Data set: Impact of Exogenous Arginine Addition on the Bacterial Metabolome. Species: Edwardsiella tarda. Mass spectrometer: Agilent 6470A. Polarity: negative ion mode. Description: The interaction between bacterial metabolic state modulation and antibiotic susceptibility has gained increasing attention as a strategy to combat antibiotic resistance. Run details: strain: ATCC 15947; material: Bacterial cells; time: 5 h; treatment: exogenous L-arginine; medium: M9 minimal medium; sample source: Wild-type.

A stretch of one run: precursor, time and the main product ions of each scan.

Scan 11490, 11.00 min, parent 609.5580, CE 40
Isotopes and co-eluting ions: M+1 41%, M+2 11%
78.9578 [169]
98.0220 [66]
152.9946 [125]
171.0051 [93]
198.9294 [87]
217.7567 [1000]
297.2910 [105]
325.3231 [105]
373.8202 [78]
401.4193 [78]
473.2811 [481]
474.2917 [88]
563.5560 [210]

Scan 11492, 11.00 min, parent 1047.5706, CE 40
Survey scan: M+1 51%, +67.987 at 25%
78.9578 [643]
96.9684 [61]
112.9844 [56]
152.9948 [1000]
196.0382 [51]
267.2330 [846]
268.2368 [39]
560.3002 [89]
976.6080 [21]
1047.5681 [465]

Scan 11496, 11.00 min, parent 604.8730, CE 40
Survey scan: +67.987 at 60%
77.1024 [103]
78.9578 [308]
112.9843 [1000]
130.9429 [116]
139.8909 [107]
152.9947 [522]
180.9713 [117]
219.0352 [754]
219.0611 [219]
248.9605 [383]
267.2330 [245]
268.2362 [171]
316.9471 [178]
375.9838 [132]
560.3120 [124]

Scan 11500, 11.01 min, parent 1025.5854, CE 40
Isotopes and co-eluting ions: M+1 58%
78.9578 [708]
96.9684 [82]
112.9845 [21]
152.9949 [1000]
171.0055 [26]
218.0219 [25]
218.1727 [52]
267.2329 [604]
268.2365 [22]
421.2360 [22]
560.2990 [328]
561.3016 [20]
603.3412 [35]
1025.5876 [337]

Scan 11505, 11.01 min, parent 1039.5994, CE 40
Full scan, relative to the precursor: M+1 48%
78.9578 [949]
96.9683 [78]
112.9846 [200]
115.9193 [65]
130.9429 [53]
150.9795 [45]
152.9948 [1000]
211.9736 [43]
217.8138 [500]
245.9106 [39]
267.2326 [711]
268.2379 [45]
271.0113 [37]
417.4403 [39]
739.3435 [43]
988.7559 [43]
1007.5708 [517]
1008.5742 [75]

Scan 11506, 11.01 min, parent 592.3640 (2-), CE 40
90.4368 [65]
104.8591 [76]
112.9847 [108]
129.7255 [63]
152.9948 [589]
217.9142 [899]
267.2323 [95]
279.2329 [1000]
280.2360 [110]
303.4419 [90]
355.5793 [81]
415.2206 [95]
592.3613 [167]

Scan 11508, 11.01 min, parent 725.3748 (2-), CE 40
112.9844 [1000]
180.9721 [157]
248.9600 [290]
316.9475 [459]
384.9351 [250]
452.9225 [105]
520.9088 [28]

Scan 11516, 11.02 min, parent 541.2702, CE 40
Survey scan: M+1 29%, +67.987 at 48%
78.9578 [34]
89.0591 [32]
200.8811 [61]
205.1591 [163]
340.7928 [34]
457.2512 [96]
473.2823 [1000]
473.3571 [58]
474.2864 [57]
491.2039 [36]

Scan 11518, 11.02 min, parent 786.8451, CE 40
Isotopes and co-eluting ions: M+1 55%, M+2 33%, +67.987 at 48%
146.9601 [423]
174.9554 [1000]
217.7641 [119]
217.7897 [848]
242.9429 [305]
310.9314 [175]
378.9178 [334]

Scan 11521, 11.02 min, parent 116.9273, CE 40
99.9246 [185]
100.9248 [42]
101.9230 [6]
116.9277 [1000]

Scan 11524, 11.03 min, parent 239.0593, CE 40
74.9896 [70]
91.0208 [58]
102.9556 [1000]
112.9844 [96]
198.9982 [21]
223.0024 [24]
223.0278 [751]
224.0289 [32]

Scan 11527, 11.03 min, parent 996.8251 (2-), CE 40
152.9951 [80]
180.9719 [502]
217.7584 [476]
227.2017 [90]
248.9600 [1000]
267.2337 [117]
316.9477 [566]
384.9332 [434]
452.9224 [786]
520.9091 [688]
532.2695 [90]
588.8986 [596]
656.8893 [217]
792.8629 [115]
860.8541 [80]
928.8152 [86]
996.8276 [80]
1064.8131 [77]

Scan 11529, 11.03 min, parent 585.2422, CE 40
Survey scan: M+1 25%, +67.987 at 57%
51.0027 [95]
53.0302 [96]
78.9579 [206]
152.9941 [154]
174.9553 [141]
188.8470 [126]
281.2486 [1000]
416.1933 [126]
422.3551 [102]
447.3322 [111]
449.2678 [543]
517.2508 [221]

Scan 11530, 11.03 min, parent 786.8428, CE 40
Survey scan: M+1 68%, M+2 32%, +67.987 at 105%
90.8800 [71]
112.9849 [61]
118.0585 [57]
146.9603 [340]
174.9551 [1000]
224.8639 [109]
242.9431 [157]
260.2964 [72]
310.9302 [199]
378.9185 [272]
446.9090 [159]
526.7045 [79]
533.5483 [70]
622.2825 [88]
693.5878 [73]

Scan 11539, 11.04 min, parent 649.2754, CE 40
57.0508 [81]
78.9578 [1000]
104.9526 [628]
112.9844 [307]
152.9948 [610]
171.0056 [386]
240.9279 [305]
248.9616 [94]
300.3103 [89]
308.9145 [385]
376.9068 [99]
421.2375 [154]
526.8906 [101]
552.9138 [105]
649.2789 [275]

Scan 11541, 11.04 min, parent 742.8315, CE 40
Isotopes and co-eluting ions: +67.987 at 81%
85.8962 [110]
100.9326 [260]
112.9847 [381]
115.9197 [577]
130.9427 [1000]
198.9312 [316]
224.8709 [202]
266.9193 [180]
334.9051 [288]
402.8932 [188]
527.9163 [121]
586.7277 [128]
710.2090 [146]

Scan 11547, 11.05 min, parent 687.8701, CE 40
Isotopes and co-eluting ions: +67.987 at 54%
58.9341 [430]
78.9573 [564]
112.9840 [606]
168.8619 [518]
174.9552 [893]
253.2185 [845]
267.2319 [1000]
268.2334 [627]
493.4544 [555]

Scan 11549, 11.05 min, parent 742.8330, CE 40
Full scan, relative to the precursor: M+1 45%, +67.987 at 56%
100.9323 [219]
112.9840 [202]
115.9197 [557]
130.9428 [1000]
181.9891 [116]
198.9309 [434]
264.0330 [119]
266.9181 [171]
334.9070 [404]
349.6980 [111]
402.8953 [230]
694.6073 [286]
703.3575 [140]

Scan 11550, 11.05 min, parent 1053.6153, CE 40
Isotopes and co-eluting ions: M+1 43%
78.9577 [715]
96.9613 [58]
96.9679 [63]
112.9846 [156]
132.0368 [55]
152.9946 [1000]
219.0759 [172]
219.1030 [279]
220.9205 [50]
266.0607 [58]
267.2325 [327]
295.2641 [212]
560.3015 [200]
588.3354 [97]
604.3864 [58]
1053.6088 [312]

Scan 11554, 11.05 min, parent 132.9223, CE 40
100.9322 [57]
115.9195 [1000]
116.9195 [84]
117.9173 [49]
132.9221 [107]

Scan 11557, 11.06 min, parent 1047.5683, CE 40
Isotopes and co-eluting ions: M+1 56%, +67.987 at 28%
78.9578 [609]
96.9686 [62]
112.9846 [48]
152.9948 [1000]
171.0060 [22]
196.0364 [39]
267.2327 [918]
267.2655 [37]
268.2363 [38]
292.0602 [20]
560.3019 [106]
1047.5693 [478]

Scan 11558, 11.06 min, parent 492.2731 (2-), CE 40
76.6880 [57]
78.9578 [198]
91.2142 [57]
150.4266 [57]
151.2147 [57]
152.9946 [302]
196.0367 [64]
218.3183 [121]
218.3439 [470]
227.2012 [752]
236.8777 [54]
267.2326 [1000]
268.2367 [86]
290.6964 [61]
295.2310 [58]
295.2628 [330]
424.2474 [288]
492.2671 [585]

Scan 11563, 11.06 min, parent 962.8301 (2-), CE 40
152.9950 [161]
180.9725 [279]
198.8757 [80]
224.8736 [105]
248.9601 [1000]
303.4469 [96]
316.9481 [648]
384.9359 [216]
452.9227 [188]
520.9135 [156]
588.9047 [161]
656.8878 [125]
724.8793 [128]
792.8703 [184]
830.3722 [109]
860.8537 [186]
996.8110 [117]

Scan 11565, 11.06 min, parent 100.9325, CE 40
73.0278 [6]
83.9293 [8]
85.9997 [50]
100.9324 [1000]

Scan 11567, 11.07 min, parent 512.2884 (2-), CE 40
78.9578 [110]
152.9948 [303]
218.5100 [41]
267.2328 [1000]
268.2361 [71]
387.1742 [24]
512.2881 [251]
603.3417 [55]
757.3450 [126]

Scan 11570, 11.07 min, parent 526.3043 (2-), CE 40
78.9579 [397]
94.8551 [94]
125.0300 [89]
136.0129 [89]
137.3029 [95]
152.9947 [728]
207.0930 [85]
223.0776 [96]
267.2327 [1000]
295.2643 [893]
303.4599 [190]
526.3039 [668]
845.0342 [111]

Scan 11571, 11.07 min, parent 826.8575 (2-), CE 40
114.5360 [111]
115.9190 [120]
180.9718 [421]
217.6933 [905]
217.7205 [655]
222.1581 [125]
248.9599 [1000]
316.9480 [405]
384.9356 [282]
452.9205 [187]
520.9106 [193]
536.5297 [144]
588.8961 [193]
793.8721 [121]
1352.5165 [147]

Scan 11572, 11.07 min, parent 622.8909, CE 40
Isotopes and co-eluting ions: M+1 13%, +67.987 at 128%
78.9577 [135]
112.9843 [307]
152.9944 [249]
156.1385 [71]
218.0102 [1000]
476.8830 [77]

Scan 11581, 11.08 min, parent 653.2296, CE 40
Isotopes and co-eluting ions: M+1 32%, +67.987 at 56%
78.9575 [118]
110.9837 [121]
112.9842 [223]
165.0349 [69]
167.0103 [69]
174.9547 [175]
176.9580 [103]
184.0494 [77]
217.8793 [143]
217.9043 [868]
242.9438 [99]
274.8104 [77]
276.2794 [80]
281.2487 [1000]
449.2658 [538]
517.2581 [264]

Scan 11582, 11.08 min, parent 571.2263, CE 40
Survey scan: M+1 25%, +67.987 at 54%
94.9240 [145]
96.8807 [82]
104.9296 [79]
112.9842 [123]
119.8422 [76]
152.9952 [108]
219.8431 [602]
267.2325 [1000]
311.0074 [77]
408.8165 [85]
435.2512 [474]
435.4728 [80]
503.2381 [175]
519.6920 [89]

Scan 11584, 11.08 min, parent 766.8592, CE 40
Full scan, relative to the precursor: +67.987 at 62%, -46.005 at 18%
55.9184 [96]
98.8618 [93]
112.9842 [1000]
154.9730 [182]
207.0989 [105]
222.9608 [272]
244.7763 [108]
290.9485 [280]
319.1773 [124]
321.1732 [111]
358.9378 [141]
406.0210 [131]
419.7107 [116]
426.9229 [322]
446.0052 [116]
693.9512 [141]

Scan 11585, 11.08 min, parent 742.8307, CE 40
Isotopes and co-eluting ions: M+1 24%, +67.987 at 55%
100.9324 [273]
112.9847 [160]
115.9194 [630]
130.9430 [1000]
152.9940 [137]
198.9305 [409]
224.8511 [151]
224.8733 [185]
266.9178 [120]
305.7766 [104]
334.9055 [356]
374.3887 [107]
402.8949 [191]

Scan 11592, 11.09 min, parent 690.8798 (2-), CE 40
108.5810 [73]
112.9843 [1000]
149.5291 [80]
165.4688 [75]
180.9727 [210]
248.9607 [394]
255.2329 [409]
303.4292 [86]
303.4623 [130]
316.9478 [219]
384.9378 [141]
452.9196 [169]
892.4127 [88]
1093.1582 [85]
1121.7043 [84]

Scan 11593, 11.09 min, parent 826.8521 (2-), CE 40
180.9727 [448]
246.8814 [160]
248.9596 [1000]
270.9387 [135]
303.4387 [190]
316.9480 [565]
384.9365 [336]
398.0770 [137]
452.9189 [343]
516.4636 [148]
520.9109 [333]
588.8893 [312]
638.7408 [151]
656.8878 [172]
724.8781 [182]
988.4249 [155]
1272.8107 [152]
1303.4874 [140]

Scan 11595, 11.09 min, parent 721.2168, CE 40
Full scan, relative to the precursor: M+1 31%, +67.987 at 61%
53.0466 [84]
56.0820 [87]
78.9578 [109]
88.9380 [95]
110.9832 [102]
112.9846 [449]
163.9034 [86]
167.0108 [155]
174.9556 [131]
203.8333 [78]
213.9687 [80]
217.9337 [1000]
281.2486 [836]
357.8828 [107]
449.2688 [268]
517.2566 [378]
615.9309 [94]
643.7314 [99]

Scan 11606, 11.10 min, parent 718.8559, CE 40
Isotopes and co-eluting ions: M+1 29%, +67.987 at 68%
146.9598 [385]
174.9551 [1000]
211.7747 [40]
242.9426 [278]
310.9303 [261]
378.9183 [280]

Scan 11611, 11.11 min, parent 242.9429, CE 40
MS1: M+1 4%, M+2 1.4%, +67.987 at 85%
118.9649 [186]
146.9601 [768]
160.9758 [25]
174.9551 [1000]

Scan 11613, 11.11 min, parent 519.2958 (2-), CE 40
78.9578 [167]
110.9745 [108]
134.0459 [21]
152.9946 [306]
178.9619 [43]
217.6791 [176]
253.2160 [21]
267.2327 [1000]
268.2361 [83]
281.2483 [58]
282.2505 [21]
283.2545 [56]
394.1793 [22]
451.2703 [80]
519.2958 [137]
617.3591 [35]
771.3609 [128]

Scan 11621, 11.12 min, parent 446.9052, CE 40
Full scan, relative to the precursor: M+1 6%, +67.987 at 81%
78.9576 [22]
83.8760 [22]
102.9907 [23]
113.0028 [21]
118.9652 [55]
146.9600 [528]
160.1107 [20]
174.9551 [1000]
178.0075 [23]
221.8397 [66]
221.8661 [49]
242.9431 [522]
305.8384 [22]
310.9312 [66]

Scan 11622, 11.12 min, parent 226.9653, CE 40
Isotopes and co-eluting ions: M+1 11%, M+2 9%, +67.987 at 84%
70.9977 [55]
86.9927 [105]
102.9875 [135]
114.9876 [155]
130.9824 [843]
142.9916 [73]
158.9775 [1000]
159.9781 [34]
186.9962 [44]
206.9870 [40]
218.0324 [144]
218.0593 [267]

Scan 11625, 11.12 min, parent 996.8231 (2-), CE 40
152.9951 [97]
180.9721 [442]
227.2020 [119]
248.9600 [1000]
267.2329 [141]
316.9473 [635]
384.9338 [498]
452.9214 [724]
452.9873 [67]
520.9087 [718]
532.2657 [64]
588.8965 [492]
656.8842 [222]
694.5553 [61]
724.8723 [108]
860.8603 [76]
928.8373 [73]
996.8287 [80]

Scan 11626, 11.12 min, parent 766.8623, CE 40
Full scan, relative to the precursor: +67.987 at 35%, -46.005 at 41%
86.9853 [153]
103.9111 [104]
112.9843 [1000]
154.9729 [276]
222.9600 [350]
281.8022 [117]
290.9489 [322]
358.9355 [217]
426.9227 [455]

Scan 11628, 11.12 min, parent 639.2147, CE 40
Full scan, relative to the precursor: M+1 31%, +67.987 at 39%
94.9236 [145]
104.9520 [158]
112.9843 [209]
221.8985 [435]
221.9206 [163]
267.2317 [1000]
392.8617 [135]
435.2526 [328]
503.2422 [268]

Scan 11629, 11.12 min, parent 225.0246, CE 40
79.9107 [124]
89.0230 [251]
157.0111 [156]
204.9891 [307]
221.8790 [131]
225.0252 [1000]

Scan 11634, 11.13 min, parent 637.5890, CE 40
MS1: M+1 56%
59.0212 [399]
78.9577 [1000]
92.9271 [651]
152.9954 [949]
160.9762 [457]
164.0246 [406]
201.9211 [492]
208.9088 [458]
217.2194 [487]
512.1806 [460]
552.5445 [549]

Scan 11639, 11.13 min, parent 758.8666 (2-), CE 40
112.9844 [1000]
115.9195 [52]
152.9946 [269]
174.9910 [53]
180.9728 [137]
248.9594 [410]
250.3721 [51]
267.2339 [141]
268.2364 [144]
303.4350 [62]
316.9481 [178]
384.9369 [106]
452.9216 [86]
520.9127 [81]
588.9012 [130]
694.8639 [60]
851.9435 [53]
854.5616 [54]

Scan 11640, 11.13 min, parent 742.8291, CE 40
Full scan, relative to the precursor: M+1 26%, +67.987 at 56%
100.9324 [318]
112.9844 [361]
115.9193 [677]
130.9430 [1000]
198.9306 [350]
224.8552 [139]
334.9060 [363]
488.3074 [126]
639.1244 [115]
698.8915 [124]

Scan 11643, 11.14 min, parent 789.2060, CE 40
70.9050 [145]
75.0021 [179]
78.9582 [266]
94.0442 [149]
112.9843 [883]
114.1190 [138]
174.9554 [293]
219.0178 [528]
219.0452 [848]
248.9615 [163]
273.2697 [183]
281.2475 [1000]
326.0598 [202]
449.2699 [258]
489.0324 [180]
517.2546 [424]
753.9215 [199]
783.5472 [202]

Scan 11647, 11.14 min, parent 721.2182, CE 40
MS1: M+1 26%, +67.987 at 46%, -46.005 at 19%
78.0117 [115]
78.9578 [212]
97.0129 [83]
112.9845 [571]
160.2010 [103]
167.0105 [261]
174.9547 [177]
203.0371 [98]
203.9863 [84]
281.2480 [1000]
380.9190 [95]
449.2680 [417]
517.2516 [461]
695.3975 [115]

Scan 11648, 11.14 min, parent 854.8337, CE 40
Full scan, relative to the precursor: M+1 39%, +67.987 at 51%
112.9846 [120]
146.9600 [352]
174.9550 [1000]
178.9335 [99]
204.1471 [84]
242.9432 [230]
310.9323 [160]
378.9172 [323]
578.9139 [92]
789.5895 [92]

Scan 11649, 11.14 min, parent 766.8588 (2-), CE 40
112.9842 [1000]
120.5888 [75]
154.9727 [276]
180.9715 [99]
217.6166 [487]
217.6438 [466]
222.9602 [543]
248.9602 [151]
290.9483 [404]
303.4418 [93]
351.5291 [71]
358.9373 [194]
426.9222 [692]
494.9131 [213]
1281.7416 [78]

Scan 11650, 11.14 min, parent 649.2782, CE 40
77.0459 [101]
78.9577 [1000]
89.1080 [93]
102.9554 [112]
104.9526 [889]
105.1273 [91]
112.9844 [442]
130.9430 [189]
152.9942 [670]
171.0049 [438]
240.9294 [274]
248.9609 [123]
289.8625 [99]
306.9208 [96]
308.9146 [391]
376.9014 [179]
421.2346 [125]
649.2766 [357]

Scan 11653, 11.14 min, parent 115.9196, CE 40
99.9245 [302]
100.9247 [17]
115.9196 [1000]

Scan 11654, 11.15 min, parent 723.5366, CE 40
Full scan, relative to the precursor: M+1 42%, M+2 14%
100.9324 [188]
110.9746 [56]
112.9843 [128]
115.9194 [1000]
130.9429 [454]
218.7791 [290]
299.0844 [37]
316.9445 [40]

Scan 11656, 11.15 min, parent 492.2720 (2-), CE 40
78.9578 [173]
89.3163 [49]
152.9948 [387]
183.6678 [55]
218.3140 [77]
219.5918 [54]
223.0270 [76]
223.0499 [138]
227.2011 [613]
243.5762 [65]
256.2355 [62]
267.2328 [1000]
295.2637 [330]
424.2468 [307]
492.2682 [511]

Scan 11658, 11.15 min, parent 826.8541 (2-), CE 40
125.4520 [97]
130.2184 [98]
130.9427 [108]
180.9723 [348]
218.0382 [174]
218.0634 [1000]
248.9590 [821]
293.3383 [91]
316.9476 [394]
343.9903 [93]
384.9352 [149]
391.4160 [93]
452.9218 [219]
520.9110 [163]
588.8969 [175]
612.6264 [114]
656.8784 [150]
1323.2130 [107]

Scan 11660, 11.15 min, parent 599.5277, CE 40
78.9577 [282]
102.9474 [1000]
112.9849 [329]
115.9190 [401]
146.9376 [705]
152.9955 [418]
174.9555 [369]
201.8763 [277]
227.2014 [473]
267.2341 [549]
279.2337 [330]
464.2798 [414]

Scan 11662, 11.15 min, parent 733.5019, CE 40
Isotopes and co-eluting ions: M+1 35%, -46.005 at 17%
104.0447 [88]
112.9846 [269]
116.0510 [89]
224.8449 [104]
224.8663 [140]
255.2336 [345]
267.2328 [1000]
733.5064 [242]

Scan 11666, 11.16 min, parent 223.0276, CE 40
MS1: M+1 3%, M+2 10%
74.9896 [112]
93.0002 [20]
99.9247 [89]
112.9841 [15]
149.0081 [70]
154.8980 [11]
199.8503 [89]
202.9926 [19]
206.9962 [47]
223.0278 [1000]

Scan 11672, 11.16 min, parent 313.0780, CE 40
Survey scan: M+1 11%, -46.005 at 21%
66.0308 [52]
74.9894 [276]
91.0208 [1000]
115.9187 [144]
117.1507 [63]
130.9423 [104]
215.8688 [59]
218.0147 [66]
218.0350 [734]
252.1748 [65]
272.9978 [92]
293.0053 [87]

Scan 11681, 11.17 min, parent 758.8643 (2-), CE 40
112.9843 [1000]
152.9948 [271]
180.9718 [99]
206.9574 [64]
248.9595 [400]
255.2318 [162]
267.2341 [113]
268.2365 [162]
303.4640 [78]
316.9475 [270]
384.9355 [148]
452.9239 [135]
520.9053 [98]
588.8989 [68]
695.1389 [69]
1150.7487 [68]
1393.1959 [65]
1404.6841 [69]

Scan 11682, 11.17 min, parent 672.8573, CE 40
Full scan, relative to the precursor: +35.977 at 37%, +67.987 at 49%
59.9151 [121]
78.9577 [150]
112.9845 [1000]
120.0015 [122]
129.8778 [116]
152.9934 [240]
248.9605 [287]
253.2167 [332]
254.2218 [201]
255.2333 [161]
267.2330 [814]
268.2368 [351]
316.9468 [308]
331.3029 [132]
486.0633 [146]

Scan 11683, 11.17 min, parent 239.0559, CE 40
50.0585 [65]
74.9896 [88]
102.9554 [127]
104.9528 [377]
223.0262 [78]
224.0280 [1000]
225.0248 [78]

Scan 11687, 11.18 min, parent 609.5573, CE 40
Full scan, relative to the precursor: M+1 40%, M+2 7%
55.9216 [198]
78.9575 [467]
115.9197 [226]
152.9952 [178]
156.1055 [183]
160.1460 [173]
192.0528 [192]
219.2214 [164]
282.7975 [213]
325.3227 [236]
473.2796 [1000]
563.5551 [483]

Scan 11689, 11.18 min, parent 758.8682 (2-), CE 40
112.9843 [1000]
130.9425 [57]
152.9951 [240]
180.9718 [209]
221.2101 [108]
221.2356 [94]
248.9599 [309]
255.2333 [75]
267.2323 [120]
268.2364 [121]
316.9476 [183]
384.9350 [102]
452.9236 [157]
543.0018 [55]
588.8998 [106]
690.5090 [112]
713.3163 [60]
724.8743 [77]

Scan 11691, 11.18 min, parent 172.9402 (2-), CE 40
60.3439 [83]
87.6778 [78]
90.0417 [78]
97.0285 [98]
99.9246 [1000]
104.9524 [714]
104.9947 [115]
115.9193 [758]
116.9273 [801]
132.9896 [97]
152.9956 [172]
163.7407 [76]
219.0509 [699]
250.9289 [80]
303.4407 [119]

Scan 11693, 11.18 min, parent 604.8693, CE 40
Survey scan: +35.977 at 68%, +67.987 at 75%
61.9871 [118]
78.9576 [308]
112.9843 [1000]
115.9193 [195]
130.9439 [129]
152.9946 [393]
175.9122 [113]
180.9716 [186]
196.8678 [135]
221.2008 [279]
221.2270 [397]
248.9607 [553]
267.2336 [251]
268.2361 [219]
300.9423 [113]
316.9486 [225]

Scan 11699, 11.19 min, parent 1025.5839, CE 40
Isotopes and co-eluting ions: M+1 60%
78.9578 [703]
96.9684 [74]
112.9844 [21]
152.9948 [1000]
218.0221 [22]
219.0773 [28]
219.1044 [29]
267.2328 [573]
268.2358 [29]
421.2357 [26]
560.2994 [342]
603.3393 [42]
1025.5858 [355]

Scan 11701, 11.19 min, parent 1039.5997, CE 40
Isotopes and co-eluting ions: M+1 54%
78.9578 [1000]
96.9684 [86]
112.9845 [94]
115.9198 [24]
130.9434 [34]
134.8458 [32]
152.9947 [985]
220.0086 [164]
249.9393 [28]
267.2327 [813]
267.7915 [26]
268.2371 [65]
498.9880 [28]
513.0668 [24]
547.3180 [25]
651.6411 [31]
1007.5749 [418]
1008.5850 [73]

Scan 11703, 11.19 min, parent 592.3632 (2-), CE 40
83.5612 [47]
88.4268 [53]
89.1632 [53]
112.9844 [141]
152.9948 [575]
161.2152 [50]
219.2218 [96]
219.2470 [297]
267.2329 [105]
279.2325 [1000]
280.2361 [119]
325.3243 [79]
415.2264 [71]
461.2498 [75]
494.7925 [53]
623.6800 [60]
709.5221 [55]
905.4819 [57]

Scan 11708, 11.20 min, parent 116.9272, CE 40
99.9245 [189]
100.9246 [43]
101.9230 [6]
116.9276 [1000]

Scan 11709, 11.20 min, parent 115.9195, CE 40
99.9245 [298]
100.9244 [14]
115.9196 [1000]

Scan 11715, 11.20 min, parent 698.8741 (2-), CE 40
112.9843 [1000]
115.9192 [125]
117.9177 [71]
154.9725 [272]
180.9715 [68]
215.5522 [60]
217.8124 [699]
222.9605 [523]
267.2323 [111]
281.2484 [62]
290.9481 [533]
303.4385 [71]
358.9347 [209]
426.9222 [502]
494.9091 [98]
644.6028 [60]
1135.1160 [73]
1137.3154 [58]

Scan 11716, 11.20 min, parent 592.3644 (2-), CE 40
112.9842 [129]
152.9948 [563]
219.1229 [289]
219.1499 [159]
238.0325 [58]
279.2325 [1000]
280.2373 [82]
295.2639 [68]
296.2682 [165]
325.3234 [127]
351.5567 [63]
415.2266 [78]
461.2480 [78]
524.3062 [129]
622.7491 [63]
705.9424 [58]
1051.2174 [65]
1108.1509 [71]
